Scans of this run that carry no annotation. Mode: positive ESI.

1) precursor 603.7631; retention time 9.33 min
87.0493[31%]
99.0855[37%]
117.0961[100%]
133.0917[28%]
157.1283[26%]
175.1380[70%]
233.1785[31%]
313.2034[25%]
331.2116[36%]
377.2151[27%]
389.2525[76%]
432.2750[25%]
447.2964[77%]
448.3009[28%]
461.2963[36%]
505.3368[65%]
551.3362[25%]
563.3818[46%]

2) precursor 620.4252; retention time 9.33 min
87.0497[23%]
117.0960[92%]
157.1283[24%]
175.1381[44%]
233.1773[32%]
255.1600[28%]
305.1605[25%]
363.2032[32%]
389.2540[74%]
447.2958[100%]
454.2865[25%]
477.9908[39%]
483.3070[32%]
505.3362[52%]
540.0076[49%]
558.0172[25%]
563.3765[46%]
595.3726[28%]

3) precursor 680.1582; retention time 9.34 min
87.0502[40%]
89.0659[53%]
99.0858[44%]
115.0800[36%]
117.0958[100%]
133.0905[89%]
157.1273[54%]
175.1372[83%]
177.1169[68%]
233.1793[48%]
389.2486[41%]
447.2894[41%]
449.2772[36%]
505.3352[61%]
607.3973[30%]
677.4139[46%]
678.1087[33%]
678.4329[33%]

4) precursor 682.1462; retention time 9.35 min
87.0513[39%]
89.0654[34%]
99.0863[50%]
115.0810[25%]
117.0961[100%]
133.0909[57%]
157.1266[39%]
175.1377[86%]
177.1175[39%]
389.2491[30%]
447.2937[35%]
491.3170[21%]
505.3381[37%]
563.3718[26%]
607.4036[20%]
678.7784[28%]
679.1123[21%]
679.4518[32%]

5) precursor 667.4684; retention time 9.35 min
87.0497[52%]
89.0653[40%]
99.0864[51%]
115.0803[35%]
117.0960[100%]
133.0907[77%]
157.1265[34%]
175.1373[65%]
177.1176[50%]
389.2508[31%]
391.2311[33%]
419.2650[28%]
447.2939[33%]
593.3884[31%]
623.4026[29%]
637.4099[32%]
664.1068[39%]
664.4409[50%]

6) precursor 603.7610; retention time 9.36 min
115.0815[34%]
117.0962[91%]
133.0914[46%]
157.1266[37%]
175.1372[54%]
233.1788[39%]
313.2033[37%]
319.1768[33%]
377.2144[34%]
389.2517[88%]
435.2552[34%]
447.2971[100%]
448.2947[42%]
493.3006[59%]
505.3349[49%]
563.3780[52%]
600.3959[82%]
600.7255[61%]

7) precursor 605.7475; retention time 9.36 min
117.0965[85%]
133.0909[41%]
157.1293[40%]
175.1365[42%]
313.2040[57%]
331.2139[48%]
377.2166[36%]
389.2549[100%]
433.2736[26%]
435.2599[31%]
447.2949[92%]
448.2991[40%]
505.3386[59%]
506.3433[30%]
551.3401[29%]
563.3758[39%]
564.3803[27%]
603.4069[39%]

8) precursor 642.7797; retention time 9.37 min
87.0494[25%]
99.0862[25%]
115.0800[35%]
117.0960[74%]
133.0910[34%]
157.1282[24%]
175.1372[45%]
331.2115[24%]
389.2522[31%]
447.2931[52%]
505.3359[28%]
563.3760[23%]
621.4098[24%]
639.4187[80%]
639.7576[100%]
640.0901[34%]
640.4219[37%]
640.9107[26%]

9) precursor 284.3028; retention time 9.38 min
70.0722[10%]
83.0913[4%]
84.0860[6%]
97.1061[4%]
98.1042[4%]
228.8996[5%]
266.2879[14%]
284.3004[100%]

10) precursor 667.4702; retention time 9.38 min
87.0502[54%]
89.0659[28%]
99.0862[34%]
115.0812[37%]
117.0961[100%]
133.0909[57%]
157.1271[41%]
175.1380[58%]
233.1783[34%]
313.1994[24%]
389.2513[50%]
393.2106[34%]
447.2946[49%]
505.3380[60%]
563.3789[39%]
567.3359[24%]
621.4189[25%]
664.1006[28%]

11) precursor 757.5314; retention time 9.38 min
99.0864[3%]
117.0966[11%]
157.1088[4%]
157.1266[3%]
175.1378[8%]
177.1193[3%]
186.1286[5%]
233.1789[3%]
331.2135[4%]
389.2544[8%]
447.2956[10%]
505.3365[9%]
563.3790[9%]
621.4204[7%]
622.4246[3%]
679.4614[6%]
737.5031[4%]
757.5222[100%]

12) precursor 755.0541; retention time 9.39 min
87.0499[23%]
99.0866[39%]
115.0810[32%]
117.0961[100%]
157.1084[37%]
157.1279[41%]
175.1375[81%]
186.1290[40%]
233.1789[61%]
331.2115[24%]
389.2545[62%]
447.2952[73%]
505.3365[76%]
563.3791[66%]
621.4206[59%]
679.4584[45%]
698.1302[22%]
737.5003[41%]

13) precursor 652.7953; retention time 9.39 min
87.0500[42%]
89.0655[44%]
99.0862[41%]
115.0811[47%]
117.0950[100%]
133.0909[63%]
157.1266[52%]
175.1368[56%]
177.1178[45%]
233.1783[32%]
389.2522[54%]
433.2816[26%]
447.2937[42%]
505.3349[31%]
563.3763[27%]
621.4227[28%]
649.4267[33%]
649.7596[35%]

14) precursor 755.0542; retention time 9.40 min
87.0504[22%]
99.0864[32%]
115.0803[29%]
117.0965[100%]
157.1094[26%]
157.1278[32%]
175.1374[67%]
186.1284[29%]
233.1794[40%]
331.2136[27%]
389.2539[59%]
447.2948[63%]
448.2984[20%]
505.3366[74%]
563.3775[58%]
621.4214[54%]
679.4638[39%]
737.5054[28%]

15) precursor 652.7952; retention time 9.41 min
87.0498[32%]
99.0859[33%]
115.0807[30%]
117.0961[100%]
133.0911[59%]
157.1245[30%]
175.1382[77%]
177.1189[25%]
233.1795[36%]
389.2522[49%]
447.2922[51%]
491.3203[22%]
505.3382[51%]
563.3726[45%]
581.3501[26%]
639.3928[23%]
649.4327[33%]
649.7664[25%]

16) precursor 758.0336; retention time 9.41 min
99.0869[3%]
117.0963[11%]
157.1083[4%]
175.1373[7%]
186.1290[5%]
233.1782[4%]
313.2033[3%]
331.2126[3%]
389.2539[9%]
447.2952[11%]
505.3362[10%]
563.3786[8%]
564.3801[3%]
621.4205[7%]
679.4609[6%]
737.5043[4%]
756.5079[6%]
758.0233[100%]

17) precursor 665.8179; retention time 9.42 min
117.0960[64%]
133.0916[25%]
157.1277[17%]
175.1374[42%]
233.1788[20%]
331.2128[20%]
371.2428[19%]
389.2533[40%]
393.2128[18%]
440.2722[20%]
447.2936[52%]
505.3344[44%]
563.3791[35%]
621.4184[33%]
625.3773[22%]
663.4315[100%]
663.7678[86%]
664.1028[70%]

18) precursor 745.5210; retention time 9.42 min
87.0499[21%]
99.0858[38%]
115.0810[42%]
117.0965[100%]
133.0915[38%]
157.1268[33%]
175.1367[69%]
177.1167[25%]
233.1794[34%]
389.2531[42%]
447.2939[44%]
505.3339[41%]
563.3743[34%]
621.4207[21%]
679.4583[22%]
737.4972[17%]
742.1509[16%]
742.4806[21%]

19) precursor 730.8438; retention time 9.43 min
87.0507[63%]
89.0656[27%]
99.0861[72%]
115.0802[58%]
117.0957[100%]
133.0919[82%]
144.0820[30%]
157.1274[54%]
175.1374[96%]
177.1176[44%]
233.1775[43%]
653.4083[24%]
667.4250[25%]
695.4588[26%]
727.1447[40%]
727.4781[68%]
727.8101[53%]
728.1432[32%]

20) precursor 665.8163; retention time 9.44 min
115.0804[10%]
117.0961[22%]
133.0907[12%]
157.1261[9%]
175.1377[22%]
177.1155[8%]
233.1785[11%]
313.2018[8%]
389.2545[21%]
393.2126[12%]
447.2932[23%]
505.3356[18%]
563.3801[16%]
621.4200[16%]
625.3784[8%]
663.4328[78%]
663.7665[100%]
664.1037[56%]

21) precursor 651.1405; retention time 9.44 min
99.0873[23%]
115.0804[24%]
117.0964[64%]
133.0914[31%]
157.1281[29%]
175.1372[39%]
233.1787[25%]
349.1848[25%]
371.2408[23%]
389.2527[56%]
447.2925[63%]
505.3337[57%]
563.3786[49%]
621.4180[33%]
639.3935[27%]
648.7559[100%]
649.0918[90%]
649.4295[66%]

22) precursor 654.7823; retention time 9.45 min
99.0858[39%]
117.0959[100%]
133.0914[37%]
157.1260[35%]
175.1370[63%]
233.1796[32%]
313.2039[40%]
349.1878[39%]
389.2512[96%]
407.2262[38%]
418.2580[33%]
447.2903[99%]
448.2986[32%]
505.3332[78%]
506.3366[30%]
563.3725[66%]
621.4186[78%]
639.3942[37%]

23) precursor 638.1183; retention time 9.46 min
99.0871[47%]
117.0960[88%]
133.0906[63%]
175.1367[92%]
233.1790[50%]
313.2041[40%]
363.2031[46%]
389.2542[70%]
447.2949[100%]
483.3075[46%]
505.3355[75%]
537.3284[38%]
563.3769[54%]
595.3702[47%]
621.4203[58%]
635.4171[61%]
635.6623[51%]
635.9146[50%]

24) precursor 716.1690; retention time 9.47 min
89.0658[42%]
99.0863[40%]
115.0807[37%]
117.0965[98%]
133.0915[73%]
144.0809[33%]
157.1279[43%]
175.1372[100%]
177.1180[38%]
233.1782[38%]
349.1863[24%]
447.2875[35%]
463.2874[25%]
639.3938[25%]
683.4208[27%]
712.4560[26%]
712.8033[46%]
713.1320[29%]

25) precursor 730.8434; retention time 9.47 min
87.0491[26%]
89.0651[29%]
99.0858[34%]
115.0813[39%]
117.0963[89%]
133.0910[70%]
144.0828[22%]
157.1269[38%]
175.1362[65%]
177.1158[30%]
233.1780[31%]
447.2865[25%]
593.3858[21%]
621.4168[22%]
727.1399[78%]
727.4772[100%]
727.8135[60%]
728.4838[46%]

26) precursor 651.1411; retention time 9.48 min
117.0963[26%]
133.0908[13%]
157.1264[12%]
175.1380[29%]
331.2099[10%]
349.1877[16%]
389.2523[24%]
407.2272[10%]
447.2918[25%]
505.3324[23%]
523.3152[9%]
563.3757[17%]
581.3544[11%]
621.4173[21%]
639.3984[11%]
648.7560[96%]
649.0924[100%]
649.4278[61%]

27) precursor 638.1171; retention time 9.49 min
99.0864[40%]
117.0965[98%]
133.0912[54%]
157.1099[34%]
157.1247[34%]
175.1385[62%]
233.1787[42%]
313.2024[39%]
389.2541[67%]
421.2435[37%]
447.2959[100%]
505.3369[79%]
537.3302[37%]
563.3760[68%]
595.3678[37%]
621.4225[57%]
634.7510[54%]
635.0873[37%]

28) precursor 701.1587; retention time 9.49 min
87.0508[27%]
99.0869[30%]
115.0792[24%]
117.0967[71%]
133.0911[53%]
157.1278[34%]
175.1385[54%]
177.1170[29%]
233.1783[27%]
419.2634[22%]
505.3317[21%]
535.3452[24%]
579.3710[21%]
698.1238[25%]
698.4543[100%]
698.7915[20%]
698.9566[59%]
699.4582[33%]

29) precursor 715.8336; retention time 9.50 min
87.0508[29%]
89.0658[37%]
99.0854[24%]
115.0812[38%]
117.0961[100%]
133.0905[81%]
157.1277[36%]
175.1382[67%]
177.1177[35%]
233.1806[31%]
389.2516[25%]
447.2927[25%]
505.3336[33%]
621.4209[25%]
679.4571[28%]
712.4673[67%]
712.8020[62%]
713.1356[29%]

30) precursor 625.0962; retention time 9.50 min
87.0496[11%]
89.0663[10%]
117.0962[29%]
157.1270[13%]
175.1374[17%]
233.1786[12%]
377.2185[10%]
389.2528[27%]
403.2536[11%]
432.2734[13%]
447.2935[33%]
461.2917[11%]
505.3362[24%]
563.3798[21%]
609.3854[10%]
621.4188[19%]
622.0308[100%]
623.0343[20%]

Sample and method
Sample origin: Mus musculus
Mass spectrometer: impact
This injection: treatment: uninfected control; time: day 49 post-infection; method: LC-MS C18 positive ESI, maXis Impact; latitude and longitude as deposited: 32.84 N, 117.26 W; extract: 50% methanol; health: healthy; material: feces; infection phase: post
